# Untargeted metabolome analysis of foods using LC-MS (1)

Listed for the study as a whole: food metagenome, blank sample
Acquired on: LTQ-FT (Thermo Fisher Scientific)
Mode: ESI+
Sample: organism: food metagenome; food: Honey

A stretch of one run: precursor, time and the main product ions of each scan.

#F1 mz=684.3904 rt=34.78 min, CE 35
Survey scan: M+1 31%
MAIN PEAKS (>25%)	318.2225,667.4615,319.2667,656.5976
OTHER PEAKS (<25%)	595.5478,663.3448,570.4244,649.3676,200.9901,647.0252,657.6352,504.2835,393.3323,533.3521

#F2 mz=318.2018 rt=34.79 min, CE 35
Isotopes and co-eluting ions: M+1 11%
MAIN PEAKS (>25%)	201.0064
OTHER PEAKS (<25%)	300.1159,205.0532,173.0755,282.0931,273.2216

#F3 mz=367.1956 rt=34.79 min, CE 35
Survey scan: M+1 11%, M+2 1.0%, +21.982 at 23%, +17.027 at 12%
MAIN PEAKS (>25%)	350.2701,332.8763,205.9378,188.0198,187.0557,332.0883,204.7576,171.0214
OTHER PEAKS (<25%)	344.3901,351.0437,153.1393,339.2266,192.2413,248.1186

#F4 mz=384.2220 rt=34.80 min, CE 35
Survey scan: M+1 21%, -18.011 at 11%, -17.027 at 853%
MAIN PEAKS (>25%)	366.2638,364.7160,339.1041,220.2272,258.1563,374.8504
OTHER PEAKS (<25%)	337.9615,375.9200,367.0852,341.2974,340.1347,348.1304,371.9124,196.2119

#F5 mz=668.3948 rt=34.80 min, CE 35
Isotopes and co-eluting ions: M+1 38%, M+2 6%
MAIN PEAKS (>25%)	318.1754,650.4889,649.8821
OTHER PEAKS (<25%)	659.6048,641.1837,302.3493,657.8082,201.1313,575.2556,584.5213,658.6954,422.1071,632.1411,633.4963

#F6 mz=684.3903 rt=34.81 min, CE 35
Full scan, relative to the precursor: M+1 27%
MAIN PEAKS (>25%)	319.3290,318.2927,667.5729,631.9711,649.2990,640.9677,666.9339
OTHER PEAKS (<25%)	650.3054,594.4184,523.3322,604.5311,568.3966,338.0681,439.3060

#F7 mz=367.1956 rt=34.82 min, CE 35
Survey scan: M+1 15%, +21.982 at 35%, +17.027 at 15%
MAIN PEAKS (>25%)	350.0899,332.3266,205.9134
OTHER PEAKS (<25%)	333.2524,187.9530,326.7905,351.0491,204.8618,187.0537,153.0745,248.1998,330.8457,277.1951,169.9333

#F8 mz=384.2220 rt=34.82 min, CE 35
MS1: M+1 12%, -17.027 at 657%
MAIN PEAKS (>25%)	366.2446,367.2706,375.3131,337.9807
OTHER PEAKS (<25%)	341.7405,356.3378,323.3770,197.9699,289.0195,206.2444,347.9050,220.2609,169.1029,339.1888

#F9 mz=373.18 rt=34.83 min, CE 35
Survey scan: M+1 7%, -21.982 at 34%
MAIN PEAKS (>25%)	355.2191,283.1344,211.0438,313.2378
OTHER PEAKS (<25%)	201.0405,325.3618,253.1747,343.3553,195.0964,363.9524,203.2062,356.3391,364.8025,337.2877

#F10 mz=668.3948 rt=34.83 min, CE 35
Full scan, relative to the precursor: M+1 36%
MAIN PEAKS (>25%)	651.2631
OTHER PEAKS (<25%)	318.1828,319.2032,633.5060,303.2267,421.3087,588.2553,656.6144,201.1343,596.8954,356.8312,660.1301,634.4796,609.1615

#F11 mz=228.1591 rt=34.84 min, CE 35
MAIN PEAKS (>25%)	186.9525,210.2112
OTHER PEAKS (<25%)	102.0253,127.9629,211.1354

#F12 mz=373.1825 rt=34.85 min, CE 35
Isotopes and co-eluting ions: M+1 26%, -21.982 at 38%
MAIN PEAKS (>25%)	355.2296,283.1269,313.2498
OTHER PEAKS (<25%)	211.0552,195.0701,201.0282,325.3861,343.2582,253.1024,337.2322,324.7820,364.0249,295.1306,203.1162

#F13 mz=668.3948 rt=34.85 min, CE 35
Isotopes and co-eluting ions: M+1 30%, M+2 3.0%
MAIN PEAKS (>25%)	651.4560,633.4623,319.2764,650.7924,318.1715
OTHER PEAKS (<25%)	489.3143,507.0507,652.4583,201.1955,498.2368,302.3667,303.2990,380.1089,463.1496

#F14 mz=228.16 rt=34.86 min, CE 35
MAIN PEAKS (>25%)	186.8548
OTHER PEAKS (<25%)	209.9946,139.8772,157.9797,200.1469,185.1242,182.1176,211.0027,146.8407,193.1208,170.1169

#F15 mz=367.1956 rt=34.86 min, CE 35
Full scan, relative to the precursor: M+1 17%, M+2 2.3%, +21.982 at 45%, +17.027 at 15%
MAIN PEAKS (>25%)	350.0264,350.7599,333.2204,153.0521,331.8305,188.1331
OTHER PEAKS (<25%)	206.1134,359.1461,321.8474,187.1202,330.7254,322.8219,248.1671,307.8848

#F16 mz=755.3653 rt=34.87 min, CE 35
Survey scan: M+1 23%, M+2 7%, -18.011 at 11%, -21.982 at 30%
MAIN PEAKS (>25%)	737.1941,593.3198,705.2410,421.1052,665.1566
OTHER PEAKS (<25%)	683.0328,719.3491,688.7330,715.5013,728.4234,281.3467,663.4114,726.7853,694.7549

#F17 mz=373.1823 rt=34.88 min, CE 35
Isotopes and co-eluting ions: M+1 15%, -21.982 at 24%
MAIN PEAKS (>25%)	355.2175,283.1661,313.2174
OTHER PEAKS (<25%)	211.1855,200.9866,253.1873,325.3291,195.0439,343.2769,356.3849,203.1147,337.3390,192.9982,364.1395

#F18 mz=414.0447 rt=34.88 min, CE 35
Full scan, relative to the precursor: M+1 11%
MAIN PEAKS (>25%)	324.1112,396.1497
OTHER PEAKS (<25%)	395.2145,294.1293,405.3814,368.2289,315.1878,332.9251,385.4479,354.2092,252.0690,353.2535,364.4110,332.0494

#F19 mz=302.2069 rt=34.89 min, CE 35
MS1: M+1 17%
MAIN PEAKS (>25%)	185.0350
OTHER PEAKS (<25%)	157.0394,284.0379,292.8207

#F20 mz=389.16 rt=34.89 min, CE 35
MAIN PEAKS (>25%)	227.1198
OTHER PEAKS (<25%)	299.1288,371.3212,379.7166,329.3174,228.1812,370.3793,341.3925,269.2579,353.3112

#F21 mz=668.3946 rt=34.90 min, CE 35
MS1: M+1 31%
MAIN PEAKS (>25%)	580.6425,651.2972,633.3828,615.2862,591.5187
OTHER PEAKS (<25%)	504.0284,583.7714,543.0545,616.2910,319.2490,567.1825,634.3548

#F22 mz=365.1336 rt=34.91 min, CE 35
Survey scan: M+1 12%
MAIN PEAKS (>25%)	247.1052,347.1647,229.1076,292.1081,329.1379
OTHER PEAKS (<25%)	348.2989,256.1039,274.0990,330.2354,271.1726,230.1014,311.1580,144.0596,319.2500

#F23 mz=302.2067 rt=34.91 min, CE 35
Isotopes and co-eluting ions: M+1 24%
MAIN PEAKS (>25%)	184.9339
OTHER PEAKS (<25%)	157.0494,284.0990,292.7101

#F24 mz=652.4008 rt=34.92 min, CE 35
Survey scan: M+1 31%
MAIN PEAKS (>25%)	634.1801,302.1664,616.4838
OTHER PEAKS (<25%)	472.3977,630.6874,620.3218,624.7723,562.2800,490.6620,642.7896,304.2087,571.2037,471.7835,186.1133

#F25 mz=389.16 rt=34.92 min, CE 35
MAIN PEAKS (>25%)	227.0696
OTHER PEAKS (<25%)	299.2159,371.3227,329.1542,370.4364,228.1105,269.1986,344.2528,380.1849,361.6706,353.0848,219.1612

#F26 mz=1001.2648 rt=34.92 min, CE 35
MAIN PEAKS (>25%)	989.7682,980.6217,978.6987,971.5769,984.6207,983.5034,965.6350,969.3693,973.4235,985.7186
OTHER PEAKS (<25%)	986.4612,930.0111,982.0430

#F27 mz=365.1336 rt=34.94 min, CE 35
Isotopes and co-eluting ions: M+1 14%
MAIN PEAKS (>25%)	247.0245,347.1121,229.0608,292.1636,329.1515
OTHER PEAKS (<25%)	256.1857,230.1189,348.2309,274.0721,271.0617,330.1660,311.1387,270.3143,254.1653

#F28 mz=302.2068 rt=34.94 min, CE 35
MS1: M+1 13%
MAIN PEAKS (>25%)	184.9746
OTHER PEAKS (<25%)	156.9849,284.1701

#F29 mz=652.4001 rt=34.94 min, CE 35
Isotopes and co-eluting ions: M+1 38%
MAIN PEAKS (>25%)	634.4102,302.1610
OTHER PEAKS (<25%)	616.2930,633.6896,642.9573,598.3002,643.7755,635.7078,490.4180,581.8632,610.1776,472.4786,562.2005,427.1749

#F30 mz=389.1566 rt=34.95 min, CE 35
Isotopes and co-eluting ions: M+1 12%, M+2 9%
MAIN PEAKS (>25%)	227.0786
OTHER PEAKS (<25%)	299.2358,371.2138,329.1547,228.1791,370.2665,297.3003,300.2067,269.2104
